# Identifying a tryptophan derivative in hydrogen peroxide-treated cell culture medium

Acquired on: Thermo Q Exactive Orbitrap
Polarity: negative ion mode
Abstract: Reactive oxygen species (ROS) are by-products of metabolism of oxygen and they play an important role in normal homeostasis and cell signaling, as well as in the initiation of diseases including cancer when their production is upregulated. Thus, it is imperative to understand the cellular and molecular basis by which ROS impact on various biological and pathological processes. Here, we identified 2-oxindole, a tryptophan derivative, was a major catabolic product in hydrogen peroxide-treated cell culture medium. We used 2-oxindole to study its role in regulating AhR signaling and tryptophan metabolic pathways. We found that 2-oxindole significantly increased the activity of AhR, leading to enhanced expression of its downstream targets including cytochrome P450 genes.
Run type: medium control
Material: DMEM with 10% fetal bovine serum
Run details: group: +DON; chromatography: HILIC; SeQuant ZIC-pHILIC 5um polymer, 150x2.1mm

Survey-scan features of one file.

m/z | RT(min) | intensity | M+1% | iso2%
244.0815 | 11.06 | 6.0e4 | - | -
283.9456 | 11.06 | 5.9e4 | - | -
352.1243 | 11.06 | 5.8e4 | - | -
327.1305 | 11.06 | 4.8e4 | - | -
254.0637 | 11.06 | 4.2e4 | - | -
248.0466 | 11.06 | 3.7e4 | - | -
118.0792 | 11.06 | 3.5e4 | - | -
235.0754 | 11.06 | 3.5e4 | - | -
93.0447 | 11.06 | 3.3e4 | - | -
141.9794 | 11.06 | 3.2e4 | - | -
287.9401 | 11.06 | 3.0e4 | - | -
99.0441 | 11.06 | 3.0e4 | - | -
165.0769 | 11.06 | 3.0e4 | - | -
174.0981 | 11.06 | 2.7e4 | - | -
89.0080 | 11.06 | 2.4e4 | - | -
83.0127 | 11.06 | 2.4e4 | - | -
445.0834 | 11.06 | 2.3e4 | - | -
366.1093 | 11.08 | 2.4e5 | - | -
95.9791 | 11.08 | 2.0e5 | - | -
208.0368 | 11.08 | 1.4e5 | - | -
193.0726 | 11.08 | 1.4e5 | - | -
288.0761 | 11.08 | 1.1e5 | - | -
232.0814 | 11.08 | 9.0e4 | - | -
191.0554 | 11.08 | 8.8e4 | - | -
336.1417 | 11.08 | 6.9e4 | - | -
122.0349 | 11.08 | 6.5e4 | - | -
93.0335 | 11.08 | 6.0e4 | - | -
285.9427 | 11.08 | 5.9e4 | - | -
95.0128 | 11.08 | 5.3e4 | - | -
345.1287 | 11.08 | 4.2e4 | - | -
191.0658 | 11.08 | 3.4e4 | - | -
147.0289 | 11.08 | 3.3e4 | - | -
180.0886 | 11.08 | 3.2e4 | - | -
186.0515 | 11.08 | 3.1e4 | - | -
114.0550 | 11.08 | 2.6e4 | - | -
212.0526 | 11.08 | 2.3e4 | - | -
125.0346 | 11.08 | 2.2e4 | - | -
150.1113 | 11.11 | 2.5e5 | - | -
108.0114 | 11.11 | 1.1e5 | - | -
136.0506 | 11.11 | 7.2e4 | - | -
120.0557 | 11.11 | 5.8e4 | - | -
148.0507 | 11.11 | 5.7e4 | - | -
110.0349 | 11.11 | 5.6e4 | - | -
210.0338 | 11.11 | 5.0e4 | - | -
123.0554 | 11.11 | 4.6e4 | - | -
149.0450 | 11.11 | 4.0e4 | - | -
105.0447 | 11.11 | 3.8e4 | - | -
108.0193 | 11.11 | 3.6e4 | - | -
462.1856 | 11.11 | 3.4e4 | - | -
408.1203 | 11.11 | 3.4e4 | - | -
95.0240 | 11.11 | 3.1e4 | - | -
171.0657 | 11.11 | 3.0e4 | - | -
68.0130 | 11.11 | 2.9e4 | - | -
138.0663 | 11.11 | 2.7e4 | - | -
163.1111 | 11.11 | 2.7e4 | - | -
161.0824 | 11.11 | 2.3e4 | - | -
329.1390 | 11.13 | 1.2e5 | - | -
161.0560 | 11.13 | 7.7e4 | - | -
325.1255 | 11.13 | 7.2e4 | - | -
383.1012 | 11.13 | 5.1e4 | - | -
326.1226 | 11.13 | 4.7e4 | - | -
121.0397 | 11.13 | 3.9e4 | - | -
134.0713 | 11.13 | 2.7e4 | - | -
338.1282 | 11.13 | 2.5e4 | - | -
190.0579 | 11.16 | 9.1e4 | - | -
131.0637 | 11.16 | 8.3e4 | - | -
496.2159 | 11.16 | 8.0e4 | - | -
322.1434 | 11.16 | 7.8e4 | - | -
474.2211 | 11.16 | 7.1e4 | - | -
205.0728 | 11.16 | 5.7e4 | - | -
281.0805 | 11.16 | 5.4e4 | - | -
339.1117 | 11.16 | 4.5e4 | - | -
188.0339 | 11.16 | 4.5e4 | - | -
305.1482 | 11.16 | 4.2e4 | - | -
339.1206 | 11.16 | 4.1e4 | - | -
318.1299 | 11.16 | 4.1e4 | - | -
173.0313 | 11.16 | 3.8e4 | - | -
128.0473 | 11.16 | 3.5e4 | - | -
361.1669 | 11.16 | 3.4e4 | - | -
235.0560 | 11.16 | 2.8e4 | - | -
243.0621 | 11.16 | 2.5e4 | - | -
203.0659 | 11.16 | 2.2e4 | - | -
148.0711 | 11.18 | 2.4e5 | - | -
324.0938 | 11.18 | 2.0e5 | 13 | -
105.0844 | 11.18 | 1.8e5 | - | -
206.0356 | 11.18 | 1.5e5 | - | -
95.9750 | 11.18 | 1.4e5 | - | -
234.0607 | 11.18 | 1.1e5 | - | -
186.0546 | 11.18 | 1.1e5 | - | -
490.1986 | 11.18 | 7.3e4 | - | -
314.1596 | 11.18 | 7.1e4 | - | -
114.0564 | 11.18 | 7.0e4 | - | -
127.0502 | 11.18 | 6.5e4 | - | -
94.9966 | 11.18 | 6.0e4 | - | -
151.0817 | 11.18 | 6.0e4 | - | -
304.0709 | 11.18 | 5.6e4 | - | -
261.0729 | 11.18 | 5.3e4 | - | -
88.0578 | 11.18 | 4.8e4 | - | -
300.1613 | 11.18 | 4.6e4 | - | -
492.1962 | 11.18 | 4.6e4 | - | -
188.0517 | 11.18 | 4.1e4 | - | -
214.0481 | 11.18 | 3.6e4 | - | -
407.1819 | 11.18 | 3.2e4 | - | -
319.1268 | 11.18 | 3.1e4 | - | -
299.0249 | 11.18 | 2.2e4 | - | -
297.0754 | 11.21 | 2.2e5 | - | -
152.0012 | 11.21 | 1.7e5 | - | -
225.9990 | 11.21 | 7.6e4 | - | -
130.0514 | 11.21 | 5.6e4 | - | -
213.0737 | 11.21 | 3.6e4 | - | -
171.0563 | 11.21 | 3.5e4 | - | -
132.0292 | 11.21 | 3.2e4 | - | -
149.1074 | 11.21 | 2.5e4 | - | -
271.0041 | 11.24 | 1.9e5 | - | -
275.0936 | 11.24 | 1.5e5 | - | -
123.9819 | 11.24 | 1.0e5 | - | -
466.1243 | 11.24 | 8.5e4 | - | -
134.0478 | 11.24 | 7.2e4 | - | -
262.0713 | 11.24 | 3.6e4 | - | -
170.9961 | 11.24 | 3.2e4 | - | -
99.0076 | 11.24 | 2.3e4 | - | -
265.0830 | 11.26 | 2.6e5 | - | -
95.9791 | 11.26 | 2.3e5 | - | -
132.0558 | 11.26 | 1.9e5 | - | -
297.9727 | 11.26 | 1.7e5 | - | -
153.0658 | 11.26 | 1.5e5 | - | -
249.0219 | 11.26 | 1.3e5 | - | -
145.0512 | 11.26 | 1.3e5 | - | -
324.1308 | 11.26 | 1.2e5 | - | -
163.0617 | 11.26 | 1.2e5 | - | -
298.0594 | 11.26 | 1.2e5 | - | -
125.0057 | 11.26 | 1.1e5 | - | -
341.1091 | 11.26 | 1.0e5 | - | -
156.0084 | 11.26 | 9.2e4 | - | -
131.0353 | 11.26 | 8.4e4 | - | -
121.0509 | 11.26 | 7.8e4 | - | -
195.0293 | 11.26 | 7.6e4 | - | -
186.0778 | 11.26 | 7.4e4 | - | -
79.9563 | 11.26 | 6.9e4 | - | -
118.0400 | 11.26 | 4.3e4 | - | -
125.0034 | 11.26 | 3.9e4 | - | -
194.9051 | 11.26 | 3.5e4 | - | -
322.1239 | 11.26 | 3.4e4 | - | -
190.0728 | 11.26 | 3.0e4 | - | -
331.1262 | 11.26 | 2.9e4 | - | -
319.1139 | 11.26 | 2.8e4 | - | -
335.0752 | 11.26 | 2.6e4 | - | -
302.1487 | 11.26 | 2.2e4 | - | -
309.1319 | 11.29 | 6.4e4 | - | -
325.0281 | 11.29 | 5.4e4 | - | -
193.0348 | 11.29 | 3.2e4 | - | -
188.9618 | 11.29 | 2.7e4 | - | -
233.1544 | 11.29 | 2.6e4 | - | -
333.1450 | 11.32 | 2.5e5 | - | -
276.0774 | 11.32 | 6.7e4 | - | -
326.1116 | 11.32 | 3.6e4 | - | -
166.0170 | 11.32 | 3.3e4 | - | -
191.0190 | 11.32 | 2.4e4 | - | -
163.9989 | 11.32 | 2.3e4 | - | -
307.0736 | 11.34 | 2.2e5 | - | -
149.0884 | 11.34 | 1.5e5 | - | -
325.1146 | 11.34 | 1.0e5 | - | -
323.1080 | 11.34 | 5.6e4 | - | -
263.0553 | 11.34 | 3.4e4 | - | -
170.0336 | 11.34 | 3.3e4 | - | -
150.0914 | 11.34 | 3.0e4 | - | -
322.1047 | 11.34 | 2.9e4 | - | -
267.0114 | 11.34 | 2.5e4 | - | -
298.1161 | 11.34 | 2.4e4 | - | -
203.0555 | 11.34 | 2.4e4 | - | -
189.0178 | 11.34 | 2.2e4 | - | -
130.0410 | 11.37 | 2.1e5 | - | -
149.0228 | 11.37 | 1.4e5 | 20 | -
171.0371 | 11.37 | 1.2e5 | 17 | -
150.0522 | 11.37 | 7.8e4 | - | -
168.0270 | 11.37 | 7.8e4 | - | -
303.1328 | 11.37 | 6.8e4 | - | -
154.0629 | 11.37 | 6.7e4 | - | -
134.0350 | 11.37 | 6.5e4 | - | -
169.0303 | 11.37 | 4.9e4 | - | -
136.8622 | 11.37 | 4.3e4 | - | -
106.0489 | 11.37 | 4.0e4 | - | -
481.1827 | 11.37 | 4.0e4 | - | -
410.0994 | 11.37 | 3.7e4 | - | -
227.3293 | 11.37 | 3.5e4 | - | -
149.1545 | 11.37 | 3.1e4 | - | -
321.1013 | 11.37 | 2.9e4 | - | -
205.0130 | 11.37 | 2.7e4 | - | -
153.1090 | 11.37 | 2.5e4 | - | -
122.9925 | 11.37 | 2.5e4 | - | -
106.0616 | 11.37 | 2.4e4 | - | -
304.1299 | 11.37 | 2.4e4 | - | -
329.1122 | 11.39 | 2.5e5 | - | -
103.0583 | 11.39 | 2.5e5 | - | -
335.1261 | 11.39 | 2.5e5 | - | -
125.8992 | 11.39 | 2.0e5 | - | -
331.1189 | 11.39 | 1.2e5 | - | -
207.0196 | 11.39 | 1.0e5 | - | -
486.1994 | 11.39 | 9.5e4 | - | -
146.0765 | 11.39 | 8.9e4 | - | -
146.0125 | 11.39 | 7.9e4 | - | -
191.0419 | 11.39 | 6.1e4 | - | -
484.1925 | 11.39 | 5.9e4 | - | -
320.0980 | 11.39 | 4.8e4 | - | -
147.0803 | 11.39 | 4.4e4 | - | -
148.0840 | 11.39 | 3.6e4 | - | -
294.0515 | 11.39 | 3.5e4 | - | -
147.0157 | 11.39 | 3.5e4 | - | -
669.2668 | 11.39 | 3.2e4 | - | -
301.1260 | 11.39 | 3.1e4 | - | -
287.0637 | 11.39 | 3.1e4 | - | -
148.0186 | 11.39 | 3.0e4 | - | -
412.1064 | 11.39 | 3.0e4 | - | -
133.0227 | 11.39 | 3.0e4 | - | -
461.7759 | 11.39 | 2.9e4 | - | -
354.1041 | 11.39 | 2.7e4 | - | -
337.1285 | 11.39 | 2.5e4 | - | -
78.9706 | 11.39 | 2.3e4 | - | -
149.0877 | 11.42 | 1.4e5 | - | -
243.9893 | 11.42 | 1.3e5 | - | -
330.1155 | 11.42 | 1.3e5 | - | -
96.9856 | 11.42 | 1.3e5 | - | -
244.1270 | 11.42 | 1.0e5 | - | -
152.0240 | 11.42 | 8.2e4 | - | -
94.9962 | 11.42 | 6.7e4 | - | -
182.1018 | 11.42 | 6.0e4 | - | -
182.0127 | 11.42 | 5.0e4 | - | -
150.9611 | 11.42 | 5.0e4 | - | -
517.1959 | 11.42 | 4.9e4 | - | -
700.2629 | 11.42 | 3.6e4 | - | -
183.0551 | 11.42 | 2.6e4 | - | -
905.0665 | 11.42 | 2.4e4 | - | -
365.1252 | 11.45 | 1.9e5 | 9 | -
356.1113 | 11.45 | 9.6e4 | - | -
137.1035 | 11.45 | 8.9e4 | - | -
94.9631 | 11.45 | 7.2e4 | - | -
91.0390 | 11.45 | 7.2e4 | - | -
245.0561 | 11.45 | 6.0e4 | - | -
93.0178 | 11.45 | 6.0e4 | - | -
152.9261 | 11.45 | 3.2e4 | - | -
102.6231 | 11.45 | 2.6e4 | - | -
328.0418 | 11.45 | 2.4e4 | - | -
185.1540 | 11.45 | 2.3e4 | - | -
242.0798 | 11.45 | 2.3e4 | - | -
125.8981 | 11.48 | 1.3e5 | - | -
228.0639 | 11.48 | 1.2e5 | - | -
548.1924 | 11.48 | 1.2e5 | 14 | -
243.0751 | 11.48 | 9.5e4 | - | -
98.9728 | 11.48 | 7.6e4 | - | -
182.0138 | 11.48 | 6.9e4 | - | -
182.1033 | 11.48 | 6.6e4 | - | -
278.0467 | 11.48 | 6.2e4 | - | -
266.0286 | 11.48 | 2.4e4 | - | -
136.9485 | 11.48 | 2.2e4 | - | -
343.0915 | 11.50 | 1.7e5 | 11 | -
178.0534 | 11.50 | 1.2e5 | - | -
80.9641 | 11.50 | 1.2e5 | - | -
123.9921 | 11.50 | 9.2e4 | - | -
220.0322 | 11.50 | 8.5e4 | - | -
134.8936 | 11.50 | 7.9e4 | - | -
180.9512 | 11.50 | 7.8e4 | - | -
322.0366 | 11.50 | 7.5e4 | - | -
226.0483 | 11.50 | 7.2e4 | - | -
449.1081 | 11.50 | 5.0e4 | - | -
74.0236 | 11.50 | 4.9e4 | - | -
241.0118 | 11.50 | 4.2e4 | - | -
238.0160 | 11.50 | 3.0e4 | - | -
260.0362 | 11.50 | 2.7e4 | - | -
136.9612 | 11.50 | 2.4e4 | - | -
174.0402 | 11.53 | 1.5e5 | 17 | 26
174.9462 | 11.53 | 1.0e5 | - | -
116.9275 | 11.53 | 8.2e4 | - | -
461.1136 | 11.53 | 5.3e4 | - | -
154.0264 | 11.53 | 4.6e4 | - | -
80.0107 | 11.53 | 4.5e4 | - | -
266.0412 | 11.53 | 4.2e4 | - | -
300.0492 | 11.53 | 4.2e4 | - | -
443.1026 | 11.53 | 2.5e4 | - | -
96.9510 | 11.55 | 1.4e5 | - | -
118.9505 | 11.55 | 3.9e4 | - | -
264.1089 | 11.55 | 2.9e4 | - | -
96.9763 | 11.57 | 2.5e5 | - | -
94.9625 | 11.57 | 9.3e4 | - | -
159.0289 | 11.57 | 8.0e4 | - | -
137.0102 | 11.59 | 1.6e5 | - | -
278.5286 | 11.59 | 5.8e4 | - | -
267.0722 | 11.59 | 2.9e4 | - | -
342.0892 | 11.59 | 2.5e4 | - | -
317.1032 | 11.59 | 2.3e4 | - | -
343.9950 | 11.59 | 2.2e4 | - | -
137.0682 | 11.62 | 2.0e5 | - | -
109.0396 | 11.62 | 2.0e5 | - | -
132.0557 | 11.62 | 1.5e5 | 11 | 20
145.0510 | 11.62 | 1.2e5 | - | -
163.0617 | 11.62 | 1.1e5 | - | -
320.1070 | 11.62 | 1.1e5 | - | -
122.0349 | 11.62 | 8.3e4 | - | -
319.1099 | 11.62 | 7.0e4 | - | -
121.0509 | 11.62 | 6.9e4 | - | -
186.0778 | 11.62 | 6.4e4 | - | -
120.0557 | 11.62 | 6.0e4 | - | -
150.0663 | 11.62 | 5.2e4 | - | -
110.0349 | 11.62 | 4.9e4 | - | -
236.0789 | 11.62 | 4.4e4 | - | -
147.0667 | 11.62 | 4.4e4 | - | -
321.1304 | 11.62 | 4.2e4 | - | -
159.0669 | 11.62 | 3.9e4 | - | -
172.0620 | 11.62 | 3.6e4 | - | -
149.0460 | 11.62 | 3.4e4 | - | -
177.0774 | 11.62 | 3.2e4 | - | -
90.0087 | 11.62 | 3.0e4 | - | -
187.0615 | 11.62 | 2.7e4 | - | -
118.0127 | 11.62 | 2.4e4 | - | -
315.0965 | 11.62 | 2.4e4 | - | -
341.0917 | 11.62 | 2.2e4 | - | -
159.0217 | 11.64 | 1.6e5 | - | -
136.0145 | 11.64 | 7.2e4 | - | -
105.0448 | 11.64 | 4.1e4 | - | -
175.0617 | 11.64 | 3.7e4 | - | -
114.0186 | 11.64 | 3.7e4 | - | -
132.0572 | 11.64 | 3.6e4 | - | -
157.0513 | 11.64 | 3.5e4 | - | -
117.0094 | 11.64 | 3.4e4 | - | -
177.0199 | 11.64 | 3.1e4 | - | -
171.0670 | 11.64 | 2.9e4 | - | -
313.1157 | 11.64 | 2.5e4 | - | -
89.0427 | 11.67 | 1.6e5 | - | -
82.9531 | 11.67 | 1.0e5 | - | -
94.9631 | 11.67 | 8.3e4 | - | -
118.0320 | 11.67 | 6.9e4 | - | -
213.9924 | 11.67 | 5.9e4 | - | -
189.0398 | 11.67 | 5.0e4 | - | -
115.0026 | 11.67 | 5.0e4 | - | -
211.0009 | 11.67 | 5.0e4 | - | -
296.0737 | 11.67 | 4.6e4 | - | -
281.2487 | 11.67 | 3.1e4 | - | -
310.0092 | 11.67 | 3.0e4 | - | -
192.9975 | 11.67 | 3.0e4 | - | -
156.0179 | 11.67 | 2.9e4 | - | -
90.0460 | 11.69 | 1.5e5 | - | -
397.1153 | 11.69 | 1.4e5 | - | -
119.0291 | 11.69 | 1.2e5 | - | -
158.0247 | 11.69 | 8.3e4 | - | -
138.0468 | 11.69 | 7.9e4 | - | -
154.0112 | 11.69 | 3.6e4 | - | -
352.9974 | 11.69 | 3.5e4 | - | -
374.0792 | 11.69 | 3.5e4 | - | -
352.0971 | 11.69 | 3.3e4 | - | -
297.0707 | 11.69 | 3.2e4 | - | -
156.0293 | 11.69 | 3.1e4 | - | -
257.0908 | 11.69 | 3.1e4 | - | -
166.0138 | 11.69 | 2.6e4 | - | -
309.0546 | 11.69 | 2.4e4 | - | -
373.0822 | 11.69 | 2.3e4 | - | -
137.0685 | 11.71 | 2.0e5 | - | -
136.0710 | 11.71 | 1.1e5 | - | -
94.9960 | 11.71 | 8.4e4 | - | -
214.1040 | 11.71 | 8.3e4 | - | -
311.0061 | 11.71 | 6.0e4 | 23 | -
134.0637 | 11.71 | 3.9e4 | - | -
215.0454 | 11.71 | 3.3e4 | - | -
429.1052 | 11.74 | 7.1e4 | - | -
140.0108 | 11.74 | 4.6e4 | - | -
145.0132 | 11.74 | 3.4e4 | - | -
74.0350 | 11.74 | 2.8e4 | - | -
451.0869 | 11.74 | 2.7e4 | - | -
181.0135 | 11.76 | 2.4e5 | 9 | -
236.0303 | 11.76 | 1.6e5 | - | -
121.0285 | 11.76 | 1.2e5 | - | -
195.0293 | 11.76 | 4.7e4 | - | -
386.0632 | 11.76 | 2.9e4 | - | -
270.0062 | 11.76 | 2.8e4 | - | -
152.9949 | 11.76 | 2.2e4 | - | -
229.0116 | 11.78 | 1.3e5 | - | -
194.9053 | 11.78 | 9.3e4 | - | -
94.9967 | 11.78 | 6.8e4 | - | -
104.0539 | 11.78 | 6.6e4 | - | -
193.0137 | 11.78 | 6.5e4 | - | -
214.1061 | 11.78 | 6.4e4 | - | -
287.1016 | 11.78 | 6.3e4 | - | -
222.0994 | 11.78 | 3.8e4 | - | -
299.1128 | 11.78 | 2.5e4 | - | -
177.0397 | 11.81 | 1.4e5 | - | -
388.0146 | 11.81 | 1.2e5 | - | -
217.0825 | 11.81 | 8.6e4 | - | -
341.0734 | 11.81 | 3.0e4 | - | -
92.0244 | 11.83 | 1.2e5 | - | -
231.0596 | 11.83 | 7.6e4 | - | -
144.0269 | 11.83 | 7.0e4 | - | -
186.0779 | 11.83 | 5.6e4 | - | -
144.0144 | 11.83 | 4.8e4 | - | -
279.0002 | 11.83 | 4.2e4 | - | -
72.0080 | 11.83 | 3.4e4 | - | -
247.0934 | 11.83 | 3.2e4 | - | -
175.0615 | 11.83 | 3.2e4 | - | -
217.0633 | 11.83 | 3.2e4 | - | -
97.0397 | 11.83 | 2.9e4 | - | -
105.0313 | 11.83 | 2.8e4 | - | -
252.1103 | 11.83 | 2.4e4 | - | -
528.1021 | 11.83 | 2.3e4 | - | -
